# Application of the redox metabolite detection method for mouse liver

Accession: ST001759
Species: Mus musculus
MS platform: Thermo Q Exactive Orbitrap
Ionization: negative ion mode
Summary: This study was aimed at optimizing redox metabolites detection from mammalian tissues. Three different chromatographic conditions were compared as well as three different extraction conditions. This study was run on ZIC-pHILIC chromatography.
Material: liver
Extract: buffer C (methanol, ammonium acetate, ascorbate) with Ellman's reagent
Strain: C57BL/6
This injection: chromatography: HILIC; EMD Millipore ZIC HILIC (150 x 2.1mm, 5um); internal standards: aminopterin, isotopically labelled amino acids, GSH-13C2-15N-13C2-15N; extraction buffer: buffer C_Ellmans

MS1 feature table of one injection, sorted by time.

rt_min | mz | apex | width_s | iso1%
4.41 | 244.008 | 5.3e4 | 3 | -
4.43 | 428.933 | 9.7e4 | 12 | -
4.43 | 153.993 | 3.9e5 | 7 | -
4.43 | 95.980 | 2.3e5 | 83 | -
4.43 | 80.965 | 1.6e5 | 74 | -
4.43 | 432.921 | 8.4e4 | 10 | -
4.43 | 394.908 | 7.4e4 | 13 | -
4.43 | 173.007 | 7.2e4 | 19 | -
4.43 | 233.976 | 6.4e4 | 3 | -
4.43 | 472.942 | 6.1e4 | 13 | -
4.46 | 280.236 | 8.3e4 | 10 | -
4.46 | 172.143 | 8.3e4 | 7 | -
4.46 | 154.087 | 7.5e4 | 10 | -
4.46 | 99.009 | 7.2e4 | 6 | -
4.46 | 344.036 | 6.1e4 | 4 | -
4.46 | 140.990 | 6.0e4 | 6 | -
4.46 | 276.010 | 4.8e4 | 9 | -
4.46 | 352.981 | 4.7e4 | 7 | -
4.46 | 220.147 | 4.6e4 | 6 | -
4.48 | 76.970 | 4.3e5 | 86 | -
4.48 | 339.200 | 3.6e5 | 97 | -
4.48 | 101.061 | 2.4e5 | 763 | -
4.48 | 145.051 | 1.5e5 | 10 | -
4.48 | 105.019 | 1.2e5 | 37 | -
4.48 | 394.916 | 9.7e4 | 9 | -
4.48 | 288.917 | 8.4e4 | 9 | -
4.48 | 147.030 | 6.5e4 | 7 | -
4.48 | 207.982 | 4.8e4 | 6 | -
4.51 | 214.010 | 1.0e5 | 24 | -
4.51 | 205.160 | 1.0e5 | 13 | -
4.51 | 230.019 | 9.8e4 | 5 | -
4.51 | 320.007 | 6.7e4 | 6 | -
4.51 | 258.093 | 6.0e4 | 4 | -
4.51 | 353.201 | 5.2e4 | 4 | -
4.51 | 258.016 | 4.7e4 | 3 | -
4.51 | 147.015 | 3.9e4 | 6 | -
4.53 | 256.236 | 4.4e5 | 133 | -
4.53 | 561.992 | 3.6e5 | 19 | -
4.53 | 166.054 | 2.2e5 | 65 | -
4.53 | 707.145 | 1.9e5 | 6 | -
4.53 | 721.160 | 1.7e5 | 15 | -
4.53 | 427.940 | 1.5e5 | 18 | -
4.53 | 197.480 | 9.0e4 | 7 | -
4.53 | 418.942 | 8.2e4 | 6 | -
4.53 | 395.015 | 7.7e4 | 6 | -
4.53 | 266.151 | 7.0e4 | 3 | -
4.53 | 214.995 | 5.5e4 | 9 | -
4.53 | 292.965 | 4.8e4 | 9 | -
4.53 | 495.892 | 4.6e4 | 9 | -
4.53 | 290.013 | 4.5e4 | 3 | -
4.53 | 278.983 | 4.4e4 | 7 | -
4.53 | 311.296 | 4.3e4 | 3 | -
4.53 | 395.055 | 4.2e4 | 7 | -
4.53 | 335.017 | 3.3e4 | 9 | -
4.56 | 273.998 | 2.6e5 | 19 | -
4.56 | 87.009 | 8.7e4 | 21 | -
4.56 | 239.060 | 6.2e4 | 16 | -
4.56 | 121.041 | 6.0e4 | 7 | -
4.56 | 657.181 | 4.9e4 | 6 | -
4.56 | 183.967 | 4.3e4 | 6 | -
4.56 | 367.358 | 3.2e4 | 7 | -
4.58 | 200.010 | 1.9e5 | 25 | -
4.58 | 261.150 | 1.7e5 | 28 | -
4.58 | 246.018 | 1.4e5 | 19 | -
4.58 | 274.006 | 1.0e5 | 10 | -
4.58 | 239.202 | 7.5e4 | 7 | -
4.58 | 146.025 | 6.4e4 | 9 | -
4.58 | 201.021 | 5.8e4 | 6 | -
4.58 | 257.240 | 5.3e4 | 10 | -
4.61 | 106.996 | 3.8e5 | 24 | -
4.61 | 175.010 | 1.0e5 | 13 | -
4.61 | 629.150 | 8.3e4 | 18 | -
4.61 | 130.051 | 8.1e4 | 19 | -
4.61 | 242.221 | 7.5e4 | 9 | -
4.61 | 499.971 | 6.5e4 | 18 | -
4.61 | 197.032 | 6.4e4 | 12 | -
4.61 | 363.016 | 6.0e4 | 15 | -
4.61 | 157.012 | 5.0e4 | 21 | -
4.61 | 563.988 | 4.9e4 | 16 | -
4.61 | 478.926 | 3.5e4 | 7 | -
4.63 | 270.042 | 2.5e5 | 18 | -
4.63 | 87.045 | 2.2e5 | 116 | -
4.63 | 153.992 | 2.1e5 | 15 | -
4.63 | 101.024 | 1.1e5 | 19 | -
4.63 | 246.023 | 8.9e4 | 12 | -
4.63 | 133.087 | 8.7e4 | 22 | -
4.63 | 88.004 | 7.9e4 | 16 | -
4.63 | 122.001 | 7.1e4 | 21 | -
4.63 | 74.991 | 6.9e4 | 16 | -
4.63 | 416.093 | 6.3e4 | 16 | -
4.63 | 102.056 | 5.7e4 | 16 | -
4.63 | 90.971 | 5.7e4 | 7 | -
4.65 | 530.018 | 1.4e5 | 9 | -
4.65 | 630.153 | 3.6e4 | 6 | -
4.65 | 675.172 | 3.5e4 | 15 | -
4.66 | 364.989 | 4.9e5 | 24 | -
4.66 | 319.003 | 3.9e5 | 24 | -
4.66 | 217.020 | 3.8e5 | 25 | -
4.66 | 199.022 | 1.5e5 | 22 | -
4.66 | 326.188 | 1.5e5 | 10 | -
4.66 | 187.022 | 1.2e5 | 13 | -
4.66 | 235.170 | 1.1e5 | 28 | -
4.66 | 223.028 | 7.8e4 | 6 | -
4.66 | 425.989 | 7.6e4 | 12 | -
4.66 | 562.994 | 7.6e4 | 18 | -
4.66 | 394.908 | 6.3e4 | 6 | -
4.66 | 395.007 | 6.1e4 | 4 | -
4.66 | 239.140 | 5.7e4 | 7 | -
4.66 | 842.562 | 5.1e4 | 7 | -
4.66 | 693.129 | 4.7e4 | 6 | -
4.68 | 126.986 | 3.8e5 | 21 | -
4.68 | 257.993 | 2.4e5 | 7 | -
4.68 | 780.952 | 2.1e5 | 22 | -
4.68 | 180.993 | 1.3e5 | 9 | -
4.68 | 95.014 | 1.3e5 | 21 | -
4.68 | 211.010 | 9.1e4 | 16 | -
4.68 | 123.009 | 9.0e4 | 25 | -
4.68 | 271.035 | 8.6e4 | 18 | -
4.68 | 88.040 | 7.5e4 | 7 | -
4.68 | 228.979 | 6.7e4 | 7 | -
4.68 | 108.004 | 6.3e4 | 15 | -
4.68 | 293.024 | 5.8e4 | 4 | -
4.68 | 75.009 | 5.7e4 | 15 | -
4.68 | 586.984 | 5.5e4 | 16 | -
4.68 | 305.212 | 5.5e4 | 10 | -
4.68 | 689.188 | 5.4e4 | 15 | -
4.68 | 292.964 | 4.6e4 | 4 | -
4.68 | 446.955 | 4.3e4 | 7 | -
4.68 | 80.779 | 3.7e4 | 7 | -
4.68 | 663.121 | 3.2e4 | 6 | -
4.70 | 384.975 | 2.2e5 | 21 | -
4.70 | 316.040 | 1.0e5 | 20 | -
4.71 | 170.020 | 4.0e5 | 22 | -
4.71 | 145.051 | 2.4e5 | 19 | -
4.71 | 84.332 | 1.0e5 | 25 | -
4.71 | 135.945 | 9.2e4 | 21 | -
4.71 | 247.011 | 8.5e4 | 6 | -
4.71 | 235.121 | 8.1e4 | 7 | -
4.71 | 84.331 | 7.8e4 | 30 | -
4.71 | 462.918 | 7.3e4 | 6 | -
4.71 | 532.946 | 6.5e4 | 6 | -
4.71 | 112.052 | 6.3e4 | 9 | -
4.71 | 307.004 | 5.8e4 | 3 | -
4.71 | 335.017 | 5.4e4 | 6 | -
4.71 | 344.036 | 3.6e4 | 4 | -
4.73 | 129.019 | 3.4e5 | 49 | -
4.73 | 196.041 | 2.5e5 | 24 | -
4.73 | 143.071 | 9.8e4 | 24 | -
4.73 | 781.955 | 8.3e4 | 9 | -
4.73 | 458.902 | 6.1e4 | 14 | -
4.73 | 224.083 | 5.9e4 | 3 | -
4.73 | 290.013 | 4.9e4 | 4 | -
4.73 | 278.983 | 3.9e4 | 4 | -
4.76 | 414.096 | 2.0e5 | 22 | 17
4.76 | 278.012 | 8.7e4 | 21 | -
4.76 | 162.958 | 7.2e4 | 16 | -
4.76 | 111.009 | 6.7e4 | 10 | -
4.76 | 306.967 | 6.2e4 | 8 | -
4.76 | 259.970 | 5.7e4 | 6 | -
4.76 | 270.252 | 5.4e4 | 4 | -
4.76 | 225.997 | 4.9e4 | 9 | -
4.76 | 311.995 | 4.4e4 | 12 | -
4.76 | 495.890 | 4.3e4 | 3 | -
4.76 | 82.996 | 4.3e4 | 6 | -
4.76 | 394.758 | 3.9e4 | 6 | -
4.78 | 85.030 | 1.1e5 | 33 | -
4.78 | 172.958 | 7.7e4 | 4 | -
4.78 | 607.063 | 6.0e4 | 12 | -
4.78 | 172.142 | 5.9e4 | 6 | -
4.78 | 214.987 | 5.0e4 | 10 | -
4.78 | 367.358 | 4.4e4 | 10 | -
4.78 | 269.212 | 3.6e4 | 4 | -
4.81 | 157.087 | 9.6e4 | 16 | -
4.81 | 92.022 | 5.0e4 | 7 | -
4.81 | 424.968 | 5.0e4 | 6 | -
4.81 | 108.004 | 4.8e4 | 7 | -
4.81 | 149.097 | 4.4e4 | 10 | -
4.81 | 395.054 | 4.4e4 | 4 | -
4.81 | 185.118 | 4.2e4 | 6 | -
4.81 | 298.047 | 3.6e4 | 6 | -
4.82 | 553.004 | 8.1e4 | 19 | -
4.83 | 185.112 | 1.6e5 | 266 | -
4.83 | 191.020 | 1.5e5 | 15 | -
4.83 | 96.977 | 1.4e5 | 39 | -
4.83 | 179.989 | 9.2e4 | 25 | -
4.83 | 295.885 | 6.3e4 | 16 | -
4.83 | 99.009 | 6.3e4 | 6 | -
4.83 | 88.004 | 5.7e4 | 9 | -
4.83 | 431.587 | 4.5e4 | 4 | -
4.83 | 460.331 | 3.1e4 | 7 | -
4.85 | 147.045 | 1.1e5 | 22 | -
4.85 | 229.011 | 4.5e4 | 6 | -
4.85 | 297.243 | 3.7e4 | 4 | -
4.85 | 307.004 | 3.6e4 | 9 | -
4.85 | 460.902 | 3.5e4 | 4 | -
4.85 | 311.296 | 3.2e4 | 4 | -
4.88 | 321.985 | 3.4e5 | 3 | -
4.88 | 394.931 | 3.0e5 | 10 | -
4.88 | 257.993 | 2.9e5 | 7 | -
4.88 | 153.992 | 2.8e5 | 6 | -
